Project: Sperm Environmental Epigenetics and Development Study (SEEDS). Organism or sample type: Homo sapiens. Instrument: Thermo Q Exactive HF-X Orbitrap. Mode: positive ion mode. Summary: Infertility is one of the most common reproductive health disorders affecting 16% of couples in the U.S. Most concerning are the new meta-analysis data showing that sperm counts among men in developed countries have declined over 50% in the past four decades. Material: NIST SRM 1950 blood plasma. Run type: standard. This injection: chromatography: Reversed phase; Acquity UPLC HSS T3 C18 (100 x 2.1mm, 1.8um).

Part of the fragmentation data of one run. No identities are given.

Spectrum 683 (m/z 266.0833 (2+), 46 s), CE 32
[69.0336,9], [116.0705,10], [123.9828,11], [134.9975,12], [184.0494,61], [193.0526,10], [202.1070,17], [203.0254,9], [219.9980,14], [230.1015,40], [238.0071,60], [239.0045,10], [248.1120,100], [249.0290,14]

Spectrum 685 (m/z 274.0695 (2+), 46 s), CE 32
[121.0285,100], [150.0554,15], [151.0390,31], [166.0508,16], [167.0340,82], [172.0619,21], [179.0334,32], [192.0453,31], [196.0597,28], [197.0449,64], [214.0735,24], [215.0544,16], [232.0822,18], [256.0850,20]

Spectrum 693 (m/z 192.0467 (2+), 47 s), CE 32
[83.9302,12], [102.9483,14], [119.9506,7], [127.9561,38], [130.9425,6], [141.9361,10], [144.9585,11], [145.9668,73], [159.9459,41], [163.9767,34], [164.9844,10], [173.9613,7], [177.9563,100], [221.0325,7]

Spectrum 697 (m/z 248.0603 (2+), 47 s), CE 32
[85.0285,44], [104.0708,9], [144.1028,9], [161.0652,13], [166.0265,36], [202.1077,21], [203.0237,33], [211.1851,9], [221.0337,100], [230.1017,41], [239.0434,38], [267.0391,25], [312.0971,8], [369.7459,9]

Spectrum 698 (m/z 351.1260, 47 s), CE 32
[218.8663,80], [307.0226,65], [314.2844,46], [336.9347,100]

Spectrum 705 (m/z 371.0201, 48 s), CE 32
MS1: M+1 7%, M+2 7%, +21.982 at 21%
[80.9454,17], [98.9557,13], [116.9664,26], [141.9981,29], [153.9978,17], [183.0254,12], [195.0248,27], [199.0565,17], [249.0357,28], [267.0453,38], [293.0247,60], [311.0354,100], [337.0145,79], [355.0249,74]

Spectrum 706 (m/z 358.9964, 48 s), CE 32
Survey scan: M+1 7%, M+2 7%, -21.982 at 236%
[163.9797,15], [177.9963,5], [202.9889,5], [205.0059,8], [217.0055,5], [219.0213,6], [245.0401,6], [247.0176,9], [263.0495,19], [271.0172,20], [289.0281,33], [315.0071,100], [333.0167,33], [359.0009,36]

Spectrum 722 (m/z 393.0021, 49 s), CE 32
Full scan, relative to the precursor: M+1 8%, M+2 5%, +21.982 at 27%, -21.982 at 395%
[149.0242,8], [163.9807,5], [245.0424,7], [247.0175,7], [263.0504,8], [271.0162,12], [289.0260,19], [315.0070,92], [333.0186,34], [358.9969,100]

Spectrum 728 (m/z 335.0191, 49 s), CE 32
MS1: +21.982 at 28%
[78.9497,36], [114.9722,52], [137.9879,32], [140.0033,74], [152.0023,34], [154.0188,32], [193.0298,58], [197.0598,28], [247.0393,39], [265.0499,75], [291.0283,62], [309.0426,100], [317.2104,23], [335.0192,31]

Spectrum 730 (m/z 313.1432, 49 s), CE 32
[91.0544,43], [120.0136,8], [148.0062,7], [149.0233,25], [224.2312,5], [281.0542,21], [283.0301,13], [299.0617,100]

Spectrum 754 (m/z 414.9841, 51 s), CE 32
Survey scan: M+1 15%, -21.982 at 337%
[160.9309,55], [296.9926,30], [315.0032,19], [414.9835,100]

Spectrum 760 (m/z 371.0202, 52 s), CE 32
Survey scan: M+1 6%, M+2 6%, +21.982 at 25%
[80.9451,17], [116.9666,24], [141.9985,31], [153.9982,18], [156.0137,13], [183.0256,15], [195.0244,27], [199.0550,17], [249.0337,25], [267.0450,38], [293.0250,60], [311.0348,100], [337.0142,72], [355.0253,77]

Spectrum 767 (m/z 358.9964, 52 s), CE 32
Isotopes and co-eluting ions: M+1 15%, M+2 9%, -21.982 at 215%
[263.0479,19], [271.0189,16], [289.0284,20], [315.0058,100], [333.0187,28]

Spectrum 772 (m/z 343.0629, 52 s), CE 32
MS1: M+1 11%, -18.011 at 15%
[74.0238,12], [120.0121,13], [120.0666,22], [151.9843,33], [162.0237,28], [176.0396,28], [178.0189,12], [190.0741,11], [222.0441,100], [314.8824,10], [343.0643,31]

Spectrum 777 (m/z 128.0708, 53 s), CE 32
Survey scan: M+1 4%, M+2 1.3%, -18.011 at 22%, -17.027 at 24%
[55.0545,5], [56.0498,9], [57.0450,15], [72.0449,8], [82.0288,37], [82.0651,100], [84.0442,13], [84.0804,6], [86.0602,11], [96.9377,5], [100.0383,15], [100.0757,24], [110.0607,8], [128.0686,85]

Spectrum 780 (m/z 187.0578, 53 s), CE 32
[80.9453,28], [98.9557,9], [116.9661,31], [130.9815,13], [131.9536,12], [144.9602,19], [144.9978,29], [154.9367,6], [154.9817,21], [159.9847,24], [168.9256,11], [172.9439,7], [172.9923,100], [187.0548,51]

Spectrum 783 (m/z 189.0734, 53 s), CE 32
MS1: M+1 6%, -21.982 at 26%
[70.9576,2], [72.9371,3], [82.9421,2], [84.9596,1], [90.9476,8], [102.0551,3], [116.9643,4], [118.9425,4], [134.9736,2], [136.9531,2], [170.9142,2], [170.9913,5], [174.9873,6], [189.0732,100]

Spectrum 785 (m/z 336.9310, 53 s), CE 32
[80.9451,32], [116.9670,52], [141.9982,59], [153.9982,35], [156.0139,23], [195.0244,51], [199.0562,25], [202.8732,22], [218.8679,52], [249.0364,33], [267.0448,61], [293.0265,47], [311.0339,100], [336.9349,67]

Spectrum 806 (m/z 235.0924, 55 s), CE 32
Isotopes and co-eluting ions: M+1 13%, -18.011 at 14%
[56.0500,19], [72.0811,84], [72.9371,13], [102.0551,100], [116.9639,19], [118.0863,95], [118.9444,17], [132.0655,33], [160.0604,52], [173.9485,27], [189.0871,32], [206.9583,19], [217.0823,26], [235.0905,55]

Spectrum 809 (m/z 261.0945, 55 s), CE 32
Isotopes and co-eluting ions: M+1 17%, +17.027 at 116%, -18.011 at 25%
[63.9155,2], [203.0523,10], [243.0846,5], [261.0922,100]

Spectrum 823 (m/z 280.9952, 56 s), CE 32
[73.0467,39], [91.0573,17], [132.9583,18], [158.9728,7], [174.9689,100], [186.9673,13], [198.9679,8], [202.9642,8], [220.9739,15], [225.0413,9], [234.9924,15], [248.9848,13], [265.0189,56], [266.9990,83]

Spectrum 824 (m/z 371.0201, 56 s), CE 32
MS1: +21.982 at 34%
[116.9662,22], [141.9991,28], [162.0515,41], [172.9436,17], [195.0269,23], [199.0561,17], [249.0352,17], [254.0042,21], [267.0460,28], [272.0113,92], [293.0260,35], [311.0358,100], [337.0145,52], [355.0240,59]

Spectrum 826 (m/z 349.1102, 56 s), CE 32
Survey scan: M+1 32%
[203.0535,15], [349.1078,100]

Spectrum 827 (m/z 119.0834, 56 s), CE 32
[55.0545,3], [56.0578,8], [56.9426,5], [72.0809,31], [72.9370,3], [73.0844,100], [74.9531,6], [100.9321,4]

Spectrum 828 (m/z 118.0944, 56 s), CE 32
[55.0546,9], [72.0809,100]

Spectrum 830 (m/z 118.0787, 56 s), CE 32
[55.0545,9], [72.0808,100]

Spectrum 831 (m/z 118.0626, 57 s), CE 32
[55.0545,8], [72.0808,100]

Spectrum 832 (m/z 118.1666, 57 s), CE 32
[55.0545,8], [72.0808,100], [73.0844,3]

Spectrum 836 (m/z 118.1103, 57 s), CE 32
[55.0546,8], [72.0808,100]

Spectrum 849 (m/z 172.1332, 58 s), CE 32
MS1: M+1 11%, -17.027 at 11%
[79.9489,2], [80.9451,6], [98.9551,2], [115.9697,1], [116.9661,6], [130.9818,5], [131.9534,2], [144.9615,2], [144.9974,3], [154.9818,2], [158.0168,6], [159.0132,18], [159.9851,4], [172.1331,100]

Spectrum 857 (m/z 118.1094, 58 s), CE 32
[55.0547,7], [72.0809,100]

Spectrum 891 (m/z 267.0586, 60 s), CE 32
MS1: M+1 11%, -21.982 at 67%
[267.0585,100]

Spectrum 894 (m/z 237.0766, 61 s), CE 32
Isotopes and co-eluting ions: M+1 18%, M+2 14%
[84.9600,17], [175.9521,18], [208.0688,33], [212.0183,19], [223.9776,18], [224.0654,100]

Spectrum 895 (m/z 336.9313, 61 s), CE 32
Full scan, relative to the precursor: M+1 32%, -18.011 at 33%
[116.9667,39], [141.9977,31], [195.0267,27], [202.8733,38], [218.8677,69], [220.8861,33], [267.0462,29], [293.0256,23], [298.9991,40], [311.0371,43], [317.0061,30], [318.9261,23], [319.0210,22], [336.9318,100]

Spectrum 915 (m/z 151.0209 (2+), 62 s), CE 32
[56.9426,21], [72.9373,37], [74.9529,39], [86.9529,22], [88.9326,12], [88.9685,86], [89.9400,8], [90.9478,22], [100.9321,19], [102.9481,11], [104.9635,100], [118.9428,38], [122.9738,7], [132.9584,34]

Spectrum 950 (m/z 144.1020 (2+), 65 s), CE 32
[56.9426,50], [70.9579,27], [72.9372,51], [74.9531,16], [84.9595,25], [90.9478,39], [98.0603,63], [98.0965,51], [99.0442,41], [100.9682,28], [116.9641,62], [118.9421,28], [134.9746,16], [144.1025,100]

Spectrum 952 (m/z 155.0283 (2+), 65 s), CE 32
[55.0182,31], [56.9654,16], [74.0019,57], [83.0071,75], [92.0126,15], [100.9913,40], [110.0122,48], [110.9752,47], [119.0179,48], [128.9861,100], [146.9965,53], [165.0076,18], [173.0137,18], [201.0069,65]

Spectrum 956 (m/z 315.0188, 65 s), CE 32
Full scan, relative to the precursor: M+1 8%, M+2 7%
[135.0032,8], [142.9820,28], [168.9978,6], [170.9768,100], [188.9875,44], [215.0031,49], [242.9980,65], [315.0172,2]

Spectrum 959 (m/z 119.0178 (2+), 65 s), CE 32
[55.0183,28], [56.9428,42], [56.9651,27], [72.9374,40], [73.0844,64], [74.0015,30], [74.9529,42], [83.0073,71], [90.9480,31], [92.0126,30], [100.9914,29], [101.1156,41], [110.9755,100], [128.9863,73]

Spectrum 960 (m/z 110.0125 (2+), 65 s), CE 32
[55.0181,52], [56.9651,88], [82.0653,67], [83.0069,35], [83.0605,39], [100.9907,61], [128.9868,100], [146.9974,54]

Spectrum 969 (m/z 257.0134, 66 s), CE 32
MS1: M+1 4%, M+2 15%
[112.9712,7], [130.9820,32], [140.0678,4], [156.9976,100], [184.9516,11], [184.9918,71], [203.0030,65], [229.0188,2]

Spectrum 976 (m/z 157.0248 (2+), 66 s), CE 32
[55.0180,5], [85.0036,15], [94.0088,7], [104.9843,6], [112.0087,6], [112.9715,10], [116.9659,12], [121.0140,10], [128.9857,5], [130.9819,100], [132.9790,6], [150.9902,7], [169.0004,12], [205.0004,6]

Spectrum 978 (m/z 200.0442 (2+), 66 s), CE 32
[83.0074,14], [110.0127,52], [119.0178,100], [128.0230,25], [128.9864,14], [132.0258,17], [144.9970,20], [145.9984,51], [146.0240,12], [146.9970,13], [155.0265,16], [165.0080,13], [172.0148,18], [182.0770,15]

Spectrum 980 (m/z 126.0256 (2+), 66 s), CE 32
[80.0496,32], [81.0339,6], [82.0652,6], [83.0071,6], [84.0445,21], [84.0810,6], [89.9397,8], [98.0600,14], [107.9507,7], [108.0444,100], [109.0290,13], [110.9760,6], [113.0194,7], [130.9819,6]

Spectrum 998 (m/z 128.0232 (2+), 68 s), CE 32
[51.9403,5], [55.0546,6], [56.9652,4], [57.0450,19], [70.0649,3], [72.0449,4], [82.0652,100], [84.0808,4], [84.9593,5], [86.0600,11], [96.9378,3], [100.0756,20], [110.0602,9], [114.9476,3]

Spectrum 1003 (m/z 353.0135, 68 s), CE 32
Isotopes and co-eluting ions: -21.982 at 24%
[135.0027,100], [156.1040,8], [280.9097,9], [280.9908,20], [353.0131,15]

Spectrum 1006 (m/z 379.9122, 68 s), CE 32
[53.4941,50], [72.4329,56], [197.8882,74], [198.3447,58], [232.5757,53], [252.8715,100], [359.9279,54]

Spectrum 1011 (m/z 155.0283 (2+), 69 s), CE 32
[74.0019,64], [80.9448,70], [83.0070,76], [90.9024,52], [92.0119,57], [106.9427,61], [108.9589,91], [110.0123,49], [113.0190,94], [118.9413,100], [119.0173,53], [128.9870,69], [141.0139,65], [201.0059,69]

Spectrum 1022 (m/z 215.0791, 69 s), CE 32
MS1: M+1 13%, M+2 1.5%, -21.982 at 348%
[104.0926,4], [123.8903,4], [143.0023,4], [158.9766,16], [168.0284,7], [168.9243,4], [169.0147,7], [184.9145,6], [196.9199,13], [202.9231,6], [215.0811,100]

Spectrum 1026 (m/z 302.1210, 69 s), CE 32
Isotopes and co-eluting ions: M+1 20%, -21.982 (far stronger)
[99.9472,8], [112.0995,26], [135.0030,19], [140.0694,7], [143.0309,16], [169.0343,8], [182.0789,28], [242.9478,6], [249.0233,13], [269.9613,9], [275.0340,7], [284.0475,21], [286.0247,15], [302.1234,100]

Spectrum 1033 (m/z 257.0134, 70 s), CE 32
[88.9527,21], [213.0205,10], [214.9677,8], [224.9935,30], [229.0226,23], [231.0325,10], [238.9514,9], [240.9503,11], [243.0043,100], [246.9955,33]

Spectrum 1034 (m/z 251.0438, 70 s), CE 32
[84.9595,100], [98.9848,43], [179.0251,36]

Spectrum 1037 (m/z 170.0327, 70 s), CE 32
[98.0348,5], [99.0380,5], [126.0300,7], [127.0330,24], [141.0408,20], [142.0435,100], [152.0096,5], [153.0119,51]

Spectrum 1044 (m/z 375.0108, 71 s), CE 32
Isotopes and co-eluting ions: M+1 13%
[163.9767,8], [181.9872,15], [199.0141,8], [199.9980,6], [206.9802,22], [224.9930,62], [243.0035,100], [261.0135,27], [288.9986,6], [307.0096,14], [325.0203,4], [332.0049,54], [350.0156,56], [375.0107,72]

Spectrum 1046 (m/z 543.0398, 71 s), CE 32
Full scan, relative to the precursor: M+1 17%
[169.0344,3], [181.9877,4], [199.0154,4], [206.9828,11], [224.9932,32], [243.0037,40], [261.0128,8], [289.0014,4], [307.0108,6], [332.0052,32], [350.0157,30], [375.0111,100], [375.9990,4], [393.0217,36]

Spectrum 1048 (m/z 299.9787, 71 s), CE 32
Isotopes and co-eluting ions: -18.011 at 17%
[73.0468,9], [90.9478,8], [184.9536,11], [224.9924,10], [227.9581,16], [237.9408,12], [266.0216,29], [267.9518,39], [268.0050,14], [269.9958,10], [282.0520,100], [284.0323,77], [285.9626,43], [286.0262,9]

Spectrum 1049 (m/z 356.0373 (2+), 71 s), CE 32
[126.0295,2], [141.0406,6], [152.0089,2], [169.0105,2], [169.0356,100], [170.0363,4], [224.9918,7], [243.0041,9], [261.0133,2], [332.0048,10], [350.0117,7], [375.0099,33], [376.0077,5], [393.0209,12]

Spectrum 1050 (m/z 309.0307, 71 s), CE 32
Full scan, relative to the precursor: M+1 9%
[144.9978,7], [218.8685,3], [252.0089,4], [258.8628,2], [277.0058,10], [280.9979,3], [291.9633,2], [294.9372,2], [295.0156,100], [295.0708,2], [299.9810,2]

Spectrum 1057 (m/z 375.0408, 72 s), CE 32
[163.9772,8], [181.9872,14], [191.0177,5], [199.0162,7], [199.9974,6], [206.9794,22], [224.9932,71], [243.0039,100], [261.0151,23], [288.9974,6], [307.0101,13], [325.0214,6], [332.0049,56], [350.0157,56]

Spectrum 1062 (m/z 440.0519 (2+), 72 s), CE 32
[65.0723,6], [90.0456,6], [141.4210,6], [169.0354,100], [185.3888,6], [243.0051,7], [271.2703,6], [332.0080,9], [375.0090,49], [393.0220,18]

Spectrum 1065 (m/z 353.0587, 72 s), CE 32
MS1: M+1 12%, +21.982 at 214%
[51.0460,5], [139.9552,5], [169.0359,100], [205.0375,6], [281.0006,23]

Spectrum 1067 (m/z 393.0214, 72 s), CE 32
[181.9878,7], [206.9832,18], [214.9715,9], [224.9930,46], [243.0048,67], [256.9449,8], [257.9539,6], [261.0211,17], [267.9581,6], [307.0135,11], [332.0052,40], [350.0174,44], [364.9893,5], [375.0108,100]

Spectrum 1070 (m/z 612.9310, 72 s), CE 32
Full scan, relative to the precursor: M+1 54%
[302.8106,19], [462.9144,52], [480.9258,21], [612.9241,100]

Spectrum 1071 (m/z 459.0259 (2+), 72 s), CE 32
[166.8137,19], [169.0369,100], [354.9310,30], [580.9694,40]

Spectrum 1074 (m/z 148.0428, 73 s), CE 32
[76.0218,17], [84.9599,44], [85.0107,24], [86.9901,18], [102.0376,19], [102.0920,11], [103.9397,30], [105.0016,22], [106.9938,15], [111.0237,30], [121.0286,31], [130.0295,18], [131.0163,16], [148.0403,100]

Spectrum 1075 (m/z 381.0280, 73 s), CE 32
[148.8496,15], [212.9993,100], [243.0041,22], [302.7859,21]

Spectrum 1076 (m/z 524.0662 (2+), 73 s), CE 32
[169.0367,94], [694.8398,100]

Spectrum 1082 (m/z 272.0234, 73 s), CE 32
[84.9595,37], [88.0876,19], [169.0358,17], [183.9134,19], [185.9253,19], [203.8861,18], [225.9969,35], [244.0052,100], [253.9943,20], [262.0202,25]

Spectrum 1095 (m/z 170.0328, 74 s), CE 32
[83.0069,6], [89.0071,6], [101.9963,9], [126.0299,8], [127.0332,23], [129.0026,11], [138.0076,18], [139.0027,5], [141.0413,21], [142.0434,100], [146.9941,6], [152.0083,5], [153.0114,42], [165.0058,8]

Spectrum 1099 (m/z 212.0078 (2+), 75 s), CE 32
[101.9967,33], [111.0022,17], [125.0001,33], [134.0050,74], [135.0019,39], [144.0082,35], [147.9921,60], [156.9973,97], [158.9963,35], [170.9943,20], [179.9996,100], [181.9179,23], [189.0057,23], [248.9903,18]

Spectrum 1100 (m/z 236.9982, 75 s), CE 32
[73.0468,8], [103.0130,15], [132.9873,100], [147.0021,9], [176.9769,10], [188.9689,9], [192.9646,15], [204.9624,13], [206.9792,18], [207.0698,11], [218.9848,11], [222.9765,21], [223.0633,56], [236.9996,58]

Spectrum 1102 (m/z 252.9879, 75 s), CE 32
[83.0858,11], [84.9599,38], [121.8890,12], [127.8720,11], [162.9001,14], [224.9915,23], [243.0029,100]

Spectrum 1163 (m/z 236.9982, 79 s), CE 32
[73.0466,15], [90.9763,10], [132.9874,49], [174.9538,24], [188.9695,21], [192.9607,36], [204.9654,29], [206.9801,46], [207.0267,11], [207.0693,22], [218.9798,14], [222.9769,59], [223.0631,100], [237.0010,49]

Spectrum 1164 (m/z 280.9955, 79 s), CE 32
[73.0469,44], [91.0574,17], [132.9585,12], [174.9694,49], [198.9709,8], [208.8849,9], [220.9729,7], [225.0458,8], [234.9928,8], [248.9903,14], [262.9868,6], [265.0190,72], [266.9322,9], [266.9987,100]

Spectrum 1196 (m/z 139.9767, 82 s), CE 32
[74.0965,100], [94.0645,3], [96.0781,17], [112.0382,2], [112.0744,3], [114.0891,15], [116.9663,4], [129.9851,2], [130.9821,5]

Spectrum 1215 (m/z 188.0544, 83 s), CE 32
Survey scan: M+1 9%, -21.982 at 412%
[81.9459,17], [97.9916,22], [145.9975,30], [155.9788,25], [160.9873,19], [170.0137,41], [173.9942,100]

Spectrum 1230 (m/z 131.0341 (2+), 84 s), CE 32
[54.9470,4], [55.9347,2], [70.9418,3], [72.9573,2], [84.0444,29], [84.9598,39], [85.0481,100], [86.0962,4], [88.9523,3], [102.9691,7], [112.9714,2], [116.9474,3], [116.9657,2]

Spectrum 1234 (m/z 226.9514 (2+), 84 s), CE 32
[90.9767,13], [132.9023,2], [136.9030,2], [183.9134,7], [192.9798,10], [209.0121,4], [210.9902,19], [228.9989,100], [230.9996,7], [247.0127,8]

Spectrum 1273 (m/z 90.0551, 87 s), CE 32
[70.0654,5], [71.9295,4], [72.0809,100], [72.9373,29]

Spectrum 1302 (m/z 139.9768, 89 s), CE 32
[74.0965,100], [94.0651,2], [96.0784,28], [114.0892,18], [116.9664,3], [129.9852,2], [130.9815,4]

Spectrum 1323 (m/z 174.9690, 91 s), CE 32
[56.9651,30], [82.9417,14], [84.9598,81], [100.9911,70], [118.9627,12], [119.0013,14], [128.9852,28], [132.9577,12], [132.9794,10], [146.9962,36], [156.9565,91], [161.0101,36], [165.0073,60], [174.9701,100]

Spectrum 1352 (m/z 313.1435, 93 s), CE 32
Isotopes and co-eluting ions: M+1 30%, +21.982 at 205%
[91.0545,52], [122.1175,6], [149.0242,33], [281.0537,16], [283.0316,10], [299.0620,100]

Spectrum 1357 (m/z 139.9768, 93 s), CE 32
[74.0965,100], [94.0647,5], [96.0786,31], [96.0916,4], [96.9631,3], [112.0755,3], [114.0889,18], [114.1040,3], [122.0600,3], [130.9822,5]

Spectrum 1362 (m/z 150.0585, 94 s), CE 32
[55.9347,29], [56.9425,10], [71.9295,15], [72.9372,32], [74.9528,18], [86.9532,9], [88.9685,24], [89.9400,9], [90.9478,18], [104.9635,44], [105.9349,100], [118.9429,20], [123.9455,18], [132.9582,11]

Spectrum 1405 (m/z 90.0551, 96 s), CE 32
[65.0387,4], [70.0654,5], [71.9292,4], [72.0809,100], [72.9373,24]

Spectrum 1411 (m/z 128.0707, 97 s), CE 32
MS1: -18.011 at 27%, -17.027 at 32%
[55.0546,5], [57.0450,22], [58.0289,5], [72.0441,6], [82.0652,100], [83.0493,6], [84.0443,11], [84.0814,6], [86.0601,14], [96.9377,5], [100.0760,18], [110.0604,8], [114.9500,5], [128.0684,89]

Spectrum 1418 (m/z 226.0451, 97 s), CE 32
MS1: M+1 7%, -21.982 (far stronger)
[90.9766,1], [157.2064,1], [166.0601,1], [181.9165,3], [199.9285,1], [208.0332,3], [210.0315,1], [211.9202,1], [212.0101,1], [226.0435,100]

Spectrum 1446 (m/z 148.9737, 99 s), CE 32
[55.9344,20], [78.9968,19], [84.9599,77], [93.0124,11], [97.0072,20], [105.9352,73], [106.9921,44], [111.0231,78], [121.0078,13], [121.0274,100], [121.0635,12], [123.9453,28], [125.0028,42], [139.0182,21]

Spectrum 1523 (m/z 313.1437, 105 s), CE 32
[91.0541,63], [107.8553,7], [111.0826,7], [145.1255,8], [149.0222,30], [224.8929,8], [281.0516,18], [283.0294,21], [295.1845,7], [299.0617,100]

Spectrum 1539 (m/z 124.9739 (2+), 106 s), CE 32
[69.0336,18], [80.0489,21], [82.0649,23], [88.9523,32], [92.8999,37], [93.0123,19], [97.0068,33], [97.0281,30], [97.0397,28], [97.0766,17], [108.0443,34], [111.0234,100], [124.9739,50], [133.9790,34]

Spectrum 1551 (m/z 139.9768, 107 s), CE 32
[74.0964,100], [94.0646,6], [96.0782,22], [112.0765,3], [114.0889,15], [116.9667,3], [122.0606,3], [130.9809,5]
